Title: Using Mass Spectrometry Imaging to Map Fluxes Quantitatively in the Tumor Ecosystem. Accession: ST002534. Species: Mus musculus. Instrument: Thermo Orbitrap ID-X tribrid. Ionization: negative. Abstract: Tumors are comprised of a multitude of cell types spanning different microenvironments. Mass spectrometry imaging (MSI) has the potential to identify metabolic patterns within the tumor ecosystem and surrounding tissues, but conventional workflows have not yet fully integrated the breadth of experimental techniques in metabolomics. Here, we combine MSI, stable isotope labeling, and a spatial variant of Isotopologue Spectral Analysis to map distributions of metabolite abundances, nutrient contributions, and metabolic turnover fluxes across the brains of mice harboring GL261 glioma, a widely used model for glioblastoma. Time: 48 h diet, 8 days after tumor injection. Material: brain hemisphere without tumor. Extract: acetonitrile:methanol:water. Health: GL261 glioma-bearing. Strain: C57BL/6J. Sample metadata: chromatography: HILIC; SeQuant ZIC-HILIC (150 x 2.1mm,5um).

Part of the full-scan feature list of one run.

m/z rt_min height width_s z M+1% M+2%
383.115 5.85 6.8e3 10 - - -
195.051 5.85 6.4e3 19 - - -
195.906 5.85 5.1e3 11 - - -
313.931 5.85 4.5e3 10 - - -
117.929 5.85 4.4e3 13 - - -
388.132 5.85 3.7e3 11 1 31 -
80.965 5.85 3.2e3 13 - - -
236.953 5.85 3.1e3 6 - - -
131.035 5.85 3.0e3 17 - - -
115.040 5.85 2.9e3 31 - - -
231.099 5.85 2.5e3 10 - - -
310.100 5.85 2.4e3 10 - - -
154.062 5.85 2.1e3 12 - - -
188.056 5.85 2.1e3 21 - - -
136.052 5.85 2.1e3 10 - - -
273.883 5.85 2.0e3 8 - - -
199.025 5.85 1.9e3 13 - - -
442.963 5.85 1.8e3 8 - - -
129.019 5.89 3.7e4 13 - - -
266.940 5.89 6.1e3 8 - - -
78.967 5.89 5.8e3 18 - - -
188.963 5.89 4.8e3 10 - - -
134.036 5.89 3.1e3 15 - - -
146.046 5.89 2.7e3 15 - - -
236.116 5.89 2.6e3 10 - - -
271.004 5.92 2.6e4 20 - - -
297.973 5.92 2.0e4 6 - - -
372.119 5.92 3.7e3 9 - - -
335.095 5.92 3.0e3 18 - - -
81.953 5.95 1.7e4 7 - - -
106.981 5.95 6.4e3 7 - - -
80.965 5.98 1.0e4 9 - - -
196.895 5.98 5.2e3 12 - - -
282.944 5.98 2.1e3 9 - - -
204.079 6.01 6.1e3 12 - - -
458.051 6.01 5.9e3 9 - - -
124.002 6.04 9.9e3 10 - - -
81.962 6.04 9.2e3 10 - - -
80.957 6.04 8.7e3 14 - - -
749.074 6.04 7.2e3 9 1 51 99
149.987 6.04 6.4e3 12 - - -
124.017 6.04 6.1e3 12 - - -
164.000 6.04 5.7e3 20 - - -
85.030 6.04 5.6e3 29 - - -
74.025 6.04 5.0e3 16 - - -
874.099 6.04 4.7e3 9 - - -
471.054 6.04 4.4e3 9 - - -
207.990 6.04 3.9e3 10 - - -
210.911 6.04 3.3e3 13 - - -
521.036 6.04 3.3e3 11 - - -
128.007 6.04 2.2e3 14 - - -
596.086 6.07 2.9e4 10 1 19 -
125.004 6.07 2.3e4 9 1 18 31
475.084 6.07 2.0e4 12 - - -
474.081 6.07 1.9e4 9 - - -
721.103 6.07 1.8e4 10 1 41 13
355.086 6.07 1.8e4 10 1 21 -
749.085 6.07 1.7e4 9 1 22 43
601.104 6.07 1.5e4 7 - - -
236.000 6.07 1.5e4 12 - - -
479.099 6.07 1.0e4 10 - - -
726.120 6.07 9.6e3 7 - - -
134.047 6.07 9.3e3 16 - - -
88.040 6.07 8.5e3 32 - - -
458.048 6.07 8.0e3 12 - - -
698.138 6.07 7.5e3 9 - - -
500.054 6.07 6.9e3 10 - - -
480.102 6.07 5.9e3 9 - - -
93.973 6.07 5.2e3 12 - - -
486.028 6.07 4.6e3 12 - - -
851.136 6.07 4.5e3 7 - - -
693.122 6.07 4.0e3 10 - - -
86.514 6.07 3.6e3 10 - - -
463.067 6.07 2.9e3 12 - - -
96.969 6.07 2.9e3 7 - - -
123.595 6.07 2.8e3 12 - - -
254.035 6.07 2.4e3 20 - - -
273.000 6.07 2.1e3 16 - - -
110.984 6.10 3.5e4 12 - - -
106.981 6.10 3.1e4 9 - - -
171.006 6.10 2.9e4 7 - - -
80.965 6.10 2.2e4 10 - - -
174.016 6.10 1.9e4 7 - - -
351.062 6.10 1.2e4 12 - - -
81.952 6.10 1.0e4 7 - - -
167.997 6.10 9.9e3 10 - - -
124.003 6.10 9.6e3 12 - - -
78.967 6.10 4.6e3 17 - - -
124.014 6.10 4.5e3 16 - - -
123.973 6.10 4.1e3 12 - - -
603.108 6.10 4.1e3 7 - - -
124.041 6.10 3.4e3 9 - - -
124.040 6.10 3.3e3 12 - - -
823.153 6.10 2.6e3 7 - - -
79.956 6.12 1.2e4 12 - - -
91.031 6.12 1.0e4 10 - - -
506.126 6.12 9.3e3 9 - - -
123.997 6.12 5.5e3 12 - - -
156.946 6.12 5.0e3 10 - - -
726.111 6.12 4.6e3 12 - - -
125.007 6.15 3.8e4 9 - - -
200.032 6.15 2.6e4 10 - - -
167.065 6.15 2.3e4 7 - - -
505.108 6.15 2.1e4 7 - - -
152.996 6.15 1.3e4 10 - - -
87.009 6.15 6.5e3 10 - - -
226.049 6.15 6.0e3 9 - - -
96.970 6.15 5.6e3 9 - - -
603.161 6.15 4.7e3 7 - - -
124.018 6.15 4.6e3 12 - - -
241.072 6.15 3.3e3 7 - - -
436.108 6.18 3.5e4 9 1 40 -
165.059 6.18 2.4e4 10 - - -
435.105 6.18 2.1e4 9 - - -
431.091 6.18 2.0e4 9 - - -
511.162 6.18 1.8e4 5 - - -
163.052 6.18 1.7e4 10 - - -
302.101 6.18 1.4e4 9 - - -
242.080 6.18 1.4e4 10 - - -
164.055 6.18 9.6e3 10 - - -
305.111 6.18 9.4e3 10 - - -
245.090 6.18 9.0e3 9 - - -
166.062 6.18 8.5e3 9 - - -
181.027 6.18 6.0e3 9 - - -
316.117 6.18 5.3e3 12 - - -
229.059 6.18 5.3e3 7 - - -
162.049 6.18 4.7e3 7 - - -
125.001 6.18 2.4e3 10 - - -
386.146 6.21 3.4e4 7 1 13 -
131.059 6.21 3.0e4 7 - - -
255.077 6.21 1.3e4 7 - - -
434.102 6.21 1.3e4 9 - - -
438.115 6.21 1.1e4 9 - - -
161.045 6.21 9.7e3 9 - - -
433.098 6.21 6.4e3 9 - - -
209.030 6.21 6.1e3 17 - - -
145.014 6.21 5.7e3 10 - - -
312.086 6.24 2.9e4 8 - - -
283.114 6.24 2.2e4 7 - - -
152.534 6.24 2.2e4 10 2 22 -
173.495 6.24 2.1e4 12 - - -
132.048 6.24 1.8e4 5 - - -
123.902 6.24 1.5e4 15 - - -
155.545 6.24 1.4e4 10 - - -
193.073 6.24 1.4e4 7 - - -
310.079 6.24 1.3e4 8 - - -
131.045 6.24 1.2e4 7 - - -
89.037 6.24 8.1e3 7 - - -
223.084 6.24 7.7e3 9 - - -
272.089 6.24 7.5e3 8 - - -
316.110 6.24 7.4e3 8 - - -
152.044 6.24 6.8e3 12 - - -
97.028 6.24 6.6e3 7 - - -
156.946 6.24 6.4e3 12 - - -
571.223 6.24 5.9e3 8 - - -
214.045 6.24 5.7e3 7 - - -
575.239 6.24 5.7e3 10 - - -
224.087 6.24 5.5e3 10 - - -
225.090 6.24 5.3e3 7 - - -
284.268 6.24 5.2e3 24 - - -
779.354 6.24 5.2e3 7 - - -
226.094 6.24 5.0e3 7 - - -
275.099 6.24 4.8e3 8 - - -
133.072 6.24 4.4e3 10 - - -
177.040 6.24 4.2e3 9 - - -
333.076 6.24 2.9e3 12 - - -
568.198 6.24 2.8e3 9 - - -
91.040 6.24 2.6e3 31 - - -
292.080 6.24 2.4e3 7 - - -
274.095 6.24 2.4e3 12 - - -
253.217 6.24 2.0e3 12 - - -
194.077 6.27 2.9e4 7 - - -
154.541 6.27 2.2e4 8 - - -
91.050 6.27 2.1e4 8 - - -
150.055 6.27 1.9e4 14 - - -
573.230 6.27 1.8e4 8 - - -
149.053 6.27 1.8e4 10 - - -
154.040 6.27 1.7e4 10 - - -
277.106 6.27 1.7e4 8 1 32 19
662.100 6.27 1.7e4 7 1 29 -
667.117 6.27 1.4e4 14 1 39 -
572.229 6.27 1.1e4 7 - - -
156.046 6.27 9.4e3 8 - - -
276.102 6.27 8.5e3 10 - - -
175.025 6.27 7.1e3 19 - - -
568.214 6.27 7.0e3 7 - - -
408.167 6.27 5.9e3 10 - - -
77.773 6.27 5.0e3 10 - - -
114.936 6.27 5.0e3 12 - - -
623.195 6.27 4.7e3 8 - - -
293.083 6.27 4.4e3 10 - - -
77.523 6.27 3.2e3 7 - - -
666.111 6.27 3.0e3 8 - - -
159.030 6.27 2.4e3 19 - - -
145.051 6.27 2.3e3 12 - - -
84.009 6.27 2.3e3 12 - - -
86.025 6.27 2.2e3 15 - - -
129.056 6.27 2.0e3 31 - - -
328.059 6.27 2.0e3 14 - - -
130.042 6.29 2.8e4 7 - - -
